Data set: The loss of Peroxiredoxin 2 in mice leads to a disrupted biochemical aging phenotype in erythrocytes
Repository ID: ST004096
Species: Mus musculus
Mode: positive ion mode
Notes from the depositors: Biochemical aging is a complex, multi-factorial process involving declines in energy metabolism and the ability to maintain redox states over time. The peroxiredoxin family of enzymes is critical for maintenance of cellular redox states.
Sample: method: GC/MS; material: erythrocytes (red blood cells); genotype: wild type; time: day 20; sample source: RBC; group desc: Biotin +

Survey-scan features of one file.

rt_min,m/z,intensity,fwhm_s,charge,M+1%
3.31,89.1,5.0e5,2,-,-
3.31,96.1,2.8e5,1,-,-
3.31,207.1,1.8e6,1,-,-
3.31,208.2,4.8e5,1,-,-
3.34,143.1,6.0e5,1,-,-
3.37,147.1,1.0e7,1,1,16
3.37,203.2,1.1e6,1,1,18
3.37,66.1,8.1e5,1,-,-
3.37,146.1,6.2e5,2,-,-
3.37,145.4,6.1e5,1,-,-
3.37,131.0,5.9e5,1,1,15
3.37,114.1,5.4e5,1,-,-
3.37,189.2,2.9e5,1,-,-
3.39,58.1,9.4e6,1,-,-
3.39,101.1,7.4e6,1,-,-
3.39,86.1,3.5e6,1,1,6
3.39,72.0,2.8e6,2,-,-
3.39,56.1,8.2e5,2,-,-
3.39,57.1,5.6e5,2,-,-
3.41,73.0,3.3e7,1,1,13
3.41,70.1,2.2e7,1,1,8
3.41,144.1,1.5e7,1,1,11
3.41,159.1,8.8e6,1,1,14
3.41,116.1,5.6e6,1,1,14
3.41,102.1,5.1e6,1,1,14
3.41,158.1,3.3e6,1,-,-
3.41,59.1,2.3e6,1,-,-
3.41,100.1,1.2e6,2,-,-
3.41,68.1,1.1e6,1,-,-
3.41,142.1,9.1e5,1,-,-
3.41,55.1,6.2e5,1,-,-
3.41,61.1,6.2e5,1,1,6
3.41,131.1,5.6e5,1,-,-
3.41,60.1,5.2e5,1,-,-
3.41,64.5,5.1e5,1,-,-
3.41,157.3,4.9e5,1,-,-
3.41,54.1,3.7e5,1,-,-
3.41,69.1,3.3e6,1,-,-
3.41,143.2,9.4e5,2,-,-
3.41,115.1,7.9e5,1,-,-
3.44,130.1,5.1e6,1,1,15
3.44,158.1,8.3e5,1,-,-
3.44,59.1,6.0e5,1,-,-
3.44,129.2,3.8e5,2,-,-
3.49,99.0,6.6e5,1,-,-
3.49,79.5,6.1e5,1,1,13
3.49,172.7,5.9e5,2,-,-
3.49,174.1,2.3e7,1,1,20
3.49,100.0,2.1e7,1,1,10
3.49,73.0,2.0e7,1,1,8
3.49,59.1,6.7e6,1,1,7
3.49,86.1,4.0e6,1,1,12
3.49,173.3,3.6e6,1,-,-
3.49,130.1,2.0e6,1,-,-
3.49,189.2,1.1e6,1,1,20
3.49,172.2,1.0e6,1,-,-
3.49,131.1,9.7e5,1,-,-
3.49,117.1,8.8e5,1,1,16
3.49,114.1,7.9e5,1,-,-
3.49,58.1,7.4e5,1,-,-
3.49,116.1,6.7e5,1,-,-
3.49,129.3,5.4e5,1,-,-
3.49,115.1,3.7e5,1,-,-
3.49,85.0,3.4e5,2,-,-
3.49,132.1,3.2e5,1,-,-
3.49,171.1,3.1e5,1,-,-
3.50,171.9,5.0e5,2,-,-
3.51,56.1,1.6e7,1,1,4
3.51,71.1,6.1e6,1,-,-
3.51,113.1,4.6e6,1,-,-
3.51,70.1,2.4e6,1,-,-
3.51,54.1,6.7e5,1,-,-
3.51,112.2,3.9e5,1,-,-
3.51,146.7,3.0e5,2,-,-
3.51,68.1,2.8e5,2,-,-
3.53,163.1,1.3e6,1,1,19
3.54,171.1,3.1e6,1,1,19
3.54,170.2,4.8e5,2,-,-
3.54,78.1,3.4e5,1,-,-
3.55,72.1,6.3e6,2,-,-
3.55,101.2,1.0e6,1,-,-
3.56,73.0,1.0e8,1,1,7
3.56,144.1,8.0e7,1,1,14
3.56,158.1,2.7e7,1,1,13
3.56,59.1,1.2e7,1,1,7
3.56,143.2,5.6e6,2,-,-
3.56,102.1,5.4e6,1,1,10
3.56,70.1,5.0e6,1,-,-
3.56,100.1,4.9e6,1,-,-
3.56,142.1,3.1e6,2,-,-
3.56,142.6,3.0e6,1,-,-
3.56,58.1,2.8e6,1,-,-
3.56,71.2,2.7e6,1,-,-
3.56,57.1,2.3e6,1,-,-
3.56,86.1,2.2e6,1,-,-
3.56,56.1,2.2e6,1,-,-
3.56,98.1,2.0e6,1,-,-
3.56,156.2,1.8e6,1,-,-
3.56,114.1,1.7e6,1,-,-
3.56,55.1,1.7e6,1,-,-
3.56,84.1,1.2e6,1,-,-
3.56,128.0,1.0e6,1,-,-
3.56,64.6,1.0e6,1,-,-
3.56,116.1,7.2e5,1,-,-
3.56,141.2,7.1e5,2,-,-
3.56,69.0,6.6e5,2,-,-
3.56,173.2,6.4e5,2,1,20
3.56,99.1,6.3e5,1,-,-
3.56,115.1,6.2e5,1,-,-
3.56,130.2,5.2e5,1,-,-
3.56,87.1,5.2e5,1,-,-
3.56,85.1,4.4e5,1,-,-
3.56,54.1,4.3e5,1,-,-
3.56,68.0,3.4e5,1,-,-
3.56,155.3,3.1e5,2,-,-
3.63,105.1,3.5e5,1,-,-
3.66,72.0,5.7e6,1,-,-
3.66,87.1,3.6e6,1,1,5
3.66,58.1,3.4e6,1,-,-
3.66,86.1,6.1e5,2,-,-
3.66,55.1,4.2e5,1,-,-
3.66,129.1,3.1e5,2,-,-
3.67,73.0,8.0e6,2,1,11
3.67,130.1,6.5e6,1,1,10
3.67,158.2,9.8e5,1,-,-
3.67,59.1,7.1e5,1,-,-
3.67,116.1,4.5e5,1,-,-
3.69,281.1,1.8e6,1,-,-
3.69,282.1,6.2e5,1,-,-
3.69,283.1,3.9e5,1,1,15
3.69,265.1,2.8e5,1,1,22
3.71,73.0,1.4e7,1,1,7
3.71,221.1,1.1e7,1,1,22
3.71,133.0,1.2e6,1,1,11
3.71,147.1,1.1e6,2,-,-
3.71,263.2,1.1e6,1,1,26
3.71,220.1,9.7e5,1,-,-
3.71,205.1,8.5e5,1,-,-
3.71,175.1,7.8e5,1,1,13
3.71,189.1,5.9e5,1,1,23
3.71,191.1,5.4e5,1,-,-
3.71,219.1,4.0e5,1,-,-
3.71,262.3,3.9e5,1,-,-
3.71,59.1,3.6e5,1,-,-
3.71,206.2,2.9e5,1,-,-
3.88,86.1,9.3e5,1,1,13
3.88,69.1,4.0e5,1,-,-
3.88,58.1,4.7e6,1,1,5
3.88,72.0,1.4e6,2,-,-
3.88,115.1,1.1e6,1,1,13
3.88,56.1,5.3e5,1,-,-
3.88,100.1,5.0e5,1,1,10
3.88,57.2,3.7e5,1,-,-
3.89,146.6,2.8e5,2,-,-
3.90,120.1,3.1e5,1,1,12
3.95,75.0,7.6e5,2,-,-
4.08,73.0,1.7e7,1,1,7
4.08,147.1,1.3e7,1,1,14
4.08,174.1,2.3e6,1,1,17
4.08,77.0,2.3e6,1,1,8
4.08,262.2,2.2e6,1,1,28
4.08,151.1,2.1e6,1,1,16
4.08,100.0,1.3e6,1,1,11
4.08,146.1,1.3e6,1,-,-
4.08,266.1,1.0e6,1,1,31
4.08,131.1,9.1e5,1,-,-
4.08,221.1,7.6e5,1,1,24
4.08,145.5,6.0e5,2,-,-
4.08,133.0,5.6e5,1,1,16
4.08,59.1,4.5e5,1,-,-
4.08,144.9,4.0e5,1,-,-
4.08,150.1,3.9e5,1,-,-
4.08,281.1,3.7e5,1,1,24
4.08,168.1,3.6e5,1,-,-
4.08,158.1,3.3e5,1,-,-
4.08,117.0,3.2e5,1,-,-
4.08,265.2,3.0e5,1,-,-
4.08,72.0,1.0e6,1,-,-
4.15,207.1,9.7e5,2,1,24
4.22,86.1,1.1e6,1,1,5
4.22,115.1,4.8e5,1,1,15
4.30,72.5,2.9e5,2,-,-
4.31,207.1,9.7e5,1,-,-
4.31,208.1,3.0e5,2,-,-
4.34,174.1,1.8e6,1,1,12
4.34,130.1,1.7e6,1,-,-
4.34,100.1,2.9e5,2,-,-
4.36,146.1,1.6e6,1,-,-
4.36,145.3,1.2e6,2,-,-
4.36,115.8,4.5e5,2,-,-
4.36,188.2,3.1e5,4,-,-
4.36,73.0,3.7e7,1,1,9
4.36,147.1,2.8e7,1,1,15
4.36,117.0,1.9e7,1,1,11
4.36,191.1,4.2e6,1,1,24
4.36,190.2,3.3e6,1,-,-
4.36,66.1,2.8e6,1,1,12
4.36,133.0,1.7e6,1,-,-
4.36,116.1,1.5e6,2,-,-
4.36,59.1,1.4e6,1,-,-
4.36,145.5,1.2e6,1,-,-
4.36,88.1,1.1e6,1,-,-
4.36,131.1,1.1e6,1,-,-
4.36,219.1,1.0e6,1,1,23
4.36,58.1,7.7e5,1,-,-
4.36,55.0,7.3e5,1,-,-
4.36,71.1,6.2e5,1,-,-
4.36,115.1,6.0e5,1,-,-
4.36,101.1,5.4e5,1,-,-
4.36,189.1,5.0e5,1,-,-
4.36,87.0,4.8e5,1,-,-
4.36,189.7,4.1e5,1,-,-
4.36,134.1,3.3e5,1,-,-
4.36,132.1,3.2e5,1,-,-
4.36,61.1,3.2e5,1,-,-
4.36,102.1,3.0e5,1,-,-
4.36,129.0,2.9e5,1,-,-
4.42,221.2,3.2e5,1,1,20
4.47,72.2,7.3e5,1,-,-
4.47,103.0,5.1e5,1,-,-
4.47,192.2,3.9e5,2,-,-
4.50,75.0,7.2e5,2,-,-
4.64,147.3,5.3e5,4,-,-
4.69,143.1,2.5e6,1,1,19
4.69,75.1,1.1e6,2,-,-
4.69,188.2,6.4e5,1,1,16
4.69,70.1,5.5e5,1,-,-
4.69,59.1,4.2e5,1,-,-
4.69,142.3,4.1e5,1,-,-
4.69,203.2,3.2e5,1,1,14
4.72,83.6,3.6e5,2,-,-
4.73,86.1,4.9e7,1,1,6
4.73,73.0,2.0e7,1,1,10
4.73,198.1,6.2e6,1,1,12
4.73,77.0,6.0e6,1,1,12
4.73,58.1,3.8e6,1,-,-
4.73,56.1,3.2e6,1,-,-
4.73,57.1,2.3e6,1,-,-
4.73,70.1,2.2e6,1,-,-
4.73,127.1,1.3e6,1,1,10
4.73,84.1,1.1e6,1,-,-
4.73,120.0,1.1e6,1,1,12
4.73,170.1,7.3e5,1,1,12
4.73,76.1,7.0e5,1,-,-
4.73,59.1,6.6e5,1,-,-
4.73,113.1,3.9e5,1,-,-
4.73,63.1,3.3e5,1,-,-
4.73,143.0,3.2e5,1,-,-
4.73,100.0,2.8e5,1,-,-
4.73,85.1,6.2e6,1,-,-
4.73,72.1,3.3e6,2,-,-
4.73,130.1,1.2e6,1,1,14
4.73,197.4,9.8e5,1,-,-
4.73,71.1,8.6e5,1,-,-
4.73,69.1,8.6e5,1,-,-
4.73,55.1,4.8e5,1,-,-
4.73,255.2,3.9e5,2,1,13
4.73,54.1,2.9e5,1,-,-
4.73,99.1,2.9e5,1,-,-
4.75,116.1,7.3e6,1,1,13
4.75,147.1,1.6e6,1,1,12
4.75,190.2,3.5e5,1,-,-
4.75,146.4,3.0e5,2,-,-
4.78,170.2,5.9e5,1,-,-
4.86,75.0,9.7e5,2,-,-
4.86,55.1,6.1e5,1,-,-
4.86,67.1,5.5e5,1,1,11
4.86,82.1,5.4e5,1,-,-
4.86,81.1,4.3e5,1,-,-
4.86,83.2,3.1e5,1,-,-
4.86,59.1,2.9e5,2,-,-
4.89,143.1,1.9e6,1,1,17
4.89,72.2,4.4e5,1,-,-
4.89,70.1,3.3e5,1,-,-
4.92,73.0,3.4e6,2,-,-
4.92,102.1,2.8e6,1,1,12
4.92,147.1,1.5e6,2,1,15
5.01,72.2,4.9e5,2,-,-
5.01,188.2,5.2e5,1,1,19
5.01,130.2,4.8e5,1,-,-
5.01,174.1,4.4e5,1,1,21
5.05,206.7,3.0e5,1,-,-
5.08,158.2,9.2e5,1,1,14
5.08,116.1,3.6e5,1,1,12
5.13,191.1,6.4e5,1,-,-
5.31,281.2,3.5e5,1,1,26
5.32,147.1,1.0e6,2,-,-
5.32,91.1,3.9e6,1,-,-
5.32,92.1,2.2e6,1,1,8
5.32,148.2,1.3e6,1,1,17
5.32,77.0,4.9e5,2,-,-
5.32,105.1,3.8e5,1,-,-
5.32,65.1,3.6e5,1,-,-
5.32,72.2,3.0e5,2,-,-
5.33,90.3,3.7e5,1,-,-
5.39,241.1,3.1e5,2,1,27
5.42,148.1,3.8e5,1,-,-
5.42,73.0,4.5e6,1,1,11
5.42,147.1,1.7e6,1,-,-
5.42,221.1,1.7e6,1,1,22
5.42,225.1,5.0e5,1,-,-
5.42,248.1,4.8e5,1,-,-
5.42,72.1,4.2e5,2,-,-
5.42,336.2,3.6e5,1,1,32
5.42,261.1,3.1e5,1,-,-
5.42,151.1,3.1e5,1,1,6
5.42,146.2,2.8e5,1,-,-
5.45,99.1,4.9e5,2,-,-
5.45,84.1,4.5e5,2,-,-
5.45,126.1,1.4e6,2,1,11
5.45,71.1,7.4e5,2,-,-
5.45,70.1,4.3e5,2,-,-
5.46,56.1,5.7e5,2,-,-
5.56,73.0,3.3e6,2,1,11
5.56,221.1,1.9e6,1,-,-
5.56,225.2,9.6e5,1,-,-
5.56,248.1,5.5e5,1,-,-
5.56,222.1,5.4e5,1,-,-
5.56,226.1,3.1e5,1,-,-
5.56,72.4,3.0e5,2,-,-
5.63,73.1,4.0e6,1,1,10
5.63,147.1,2.0e6,1,1,19
5.63,72.2,5.5e5,2,-,-
5.63,151.1,4.5e5,1,-,-
5.63,77.0,4.2e5,2,-,-
5.63,174.0,4.2e5,1,1,13
5.63,103.1,4.0e5,1,-,-
5.63,192.1,4.0e5,2,-,-
5.70,72.4,3.9e5,2,-,-
5.70,100.1,7.6e5,1,1,11
5.79,211.1,2.8e5,1,1,13
5.82,174.2,8.0e5,1,1,14
5.99,147.1,1.5e6,2,-,-
5.99,148.1,3.4e5,2,-,-
5.99,189.1,7.9e5,2,1,21
5.99,171.1,3.2e5,2,-,-
5.99,146.2,3.1e5,2,-,-
6.04,192.1,2.9e5,2,1,23
6.13,170.1,4.3e5,1,1,17
6.18,296.2,2.8e6,2,-,-
6.18,295.2,1.6e6,2,-,-
6.18,282.0,5.7e5,2,-,-
6.18,222.2,3.6e5,1,-,-
6.18,280.8,3.2e5,1,-,-
6.19,299.1,1.7e8,1,1,24
6.19,73.0,6.2e7,1,1,8
6.19,314.1,2.2e7,1,1,27
6.19,133.0,1.1e7,1,1,18
6.19,283.1,9.8e6,1,1,24
6.19,207.1,8.3e6,1,1,24
6.19,211.0,8.2e6,1,1,14
6.19,297.7,7.9e6,1,-,-
6.19,72.2,5.8e6,2,-,-
6.19,147.1,5.6e6,1,1,19
6.19,193.1,5.3e6,1,1,24
6.19,297.1,5.2e6,1,-,-
6.19,191.1,5.0e6,1,-,-
6.19,225.1,4.0e6,1,1,26
6.19,135.0,3.6e6,1,1,15
6.19,131.0,2.8e6,1,-,-
6.19,59.1,2.2e6,1,1,9
6.19,313.2,2.0e6,2,-,-
6.19,205.1,1.9e6,1,-,-
6.19,192.1,1.9e6,1,-,-
6.19,189.1,1.9e6,1,-,-
6.19,295.7,1.8e6,2,-,-
6.19,115.0,1.8e6,1,-,-
6.19,119.0,1.8e6,1,-,-
6.19,181.0,1.7e6,1,1,15
6.19,227.1,1.2e6,1,1,20
6.19,71.2,1.2e6,1,-,-
6.19,221.1,1.1e6,1,-,-
6.19,137.0,1.1e6,1,1,14
6.19,312.6,1.1e6,1,-,-
6.19,121.0,1.0e6,1,1,13
6.19,269.1,9.8e5,1,1,24
6.19,294.3,9.6e5,1,-,-
6.19,206.0,9.4e5,1,-,-
6.19,294.9,9.2e5,2,-,-
6.19,190.1,9.1e5,1,-,-
6.19,151.1,9.1e5,1,1,17
6.19,311.3,7.6e5,1,-,-
6.19,179.1,6.9e5,1,-,-
6.19,281.6,6.5e5,2,-,-
6.19,165.0,6.2e5,1,-,-
6.19,177.1,6.1e5,1,-,-
6.19,58.1,5.7e5,1,-,-
6.19,57.1,5.6e5,1,-,-
6.19,118.1,5.5e5,1,-,-
6.19,267.1,5.3e5,1,-,-
6.19,224.1,5.2e5,1,-,-
6.19,116.0,5.1e5,1,-,-
6.19,70.2,5.0e5,1,-,-
6.19,120.1,4.5e5,1,-,-
6.19,167.0,4.3e5,1,-,-
6.19,253.1,4.3e5,1,1,28
6.19,145.0,4.2e5,1,-,-
6.19,310.2,4.1e5,2,-,-
6.19,123.0,4.0e5,1,1,13
6.19,255.1,3.9e5,1,-,-
